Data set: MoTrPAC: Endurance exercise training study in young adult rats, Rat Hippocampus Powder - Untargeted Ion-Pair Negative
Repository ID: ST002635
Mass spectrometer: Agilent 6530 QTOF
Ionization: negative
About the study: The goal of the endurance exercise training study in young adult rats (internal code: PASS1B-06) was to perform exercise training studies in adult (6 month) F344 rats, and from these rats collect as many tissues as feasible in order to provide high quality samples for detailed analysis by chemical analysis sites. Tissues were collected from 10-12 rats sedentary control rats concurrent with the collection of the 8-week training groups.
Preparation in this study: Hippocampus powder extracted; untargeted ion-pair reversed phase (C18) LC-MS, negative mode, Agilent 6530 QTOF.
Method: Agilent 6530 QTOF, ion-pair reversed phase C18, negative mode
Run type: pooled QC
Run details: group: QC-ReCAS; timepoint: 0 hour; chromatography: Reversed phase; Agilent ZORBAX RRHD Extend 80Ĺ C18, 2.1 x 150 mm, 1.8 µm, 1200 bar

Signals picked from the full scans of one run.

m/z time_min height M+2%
813.599 17.31 1.1e3 -
725.663 17.31 9.7e2 -
961.587 17.31 8.8e2 -
817.568 17.33 1.7e3 -
772.668 17.33 7.5e2 -
722.512 17.33 6.8e2 -
1103.452 17.33 6.6e2 -
1031.871 17.33 6.6e2 -
800.530 17.33 6.5e2 -
908.658 17.33 5.8e2 -
802.615 17.35 2.2e3 -
862.572 17.35 1.3e3 -
910.637 17.35 1.1e3 -
556.981 17.35 1.1e3 -
855.586 17.35 9.2e2 -
946.561 17.35 8.6e2 -
598.968 17.35 7.2e2 -
970.634 17.35 6.2e2 -
799.679 17.36 1.1e3 -
714.621 17.36 8.6e2 -
965.911 17.36 7.3e2 -
835.649 17.36 7.0e2 -
755.509 17.36 6.7e2 -
130.944 17.36 6.4e2 -
750.613 17.36 6.1e2 -
739.516 17.36 6.1e2 -
669.452 17.36 5.9e2 -
743.640 17.38 1.5e3 -
737.529 17.38 1.2e3 -
1013.518 17.38 1.0e3 -
494.329 17.38 9.5e2 -
966.915 17.38 8.1e2 -
834.524 17.38 7.8e2 -
974.605 17.38 6.5e2 -
1044.893 17.38 6.3e2 -
762.978 17.38 5.7e2 -
969.577 17.40 6.9e2 -
979.594 17.40 6.9e2 -
892.606 17.41 1.4e3 -
859.554 17.41 1.4e3 -
839.484 17.41 1.3e3 -
959.623 17.41 1.3e3 -
814.558 17.41 1.1e3 -
915.602 17.41 1.0e3 -
712.615 17.41 9.1e2 -
815.547 17.41 8.3e2 -
379.282 17.41 6.6e2 -
779.578 17.43 1.0e3 -
568.322 17.43 8.1e2 -
827.588 17.43 7.5e2 -
926.568 17.44 1.1e3 -
899.617 17.44 8.2e2 -
1135.458 17.46 6.2e2 -
772.518 17.46 5.7e2 -
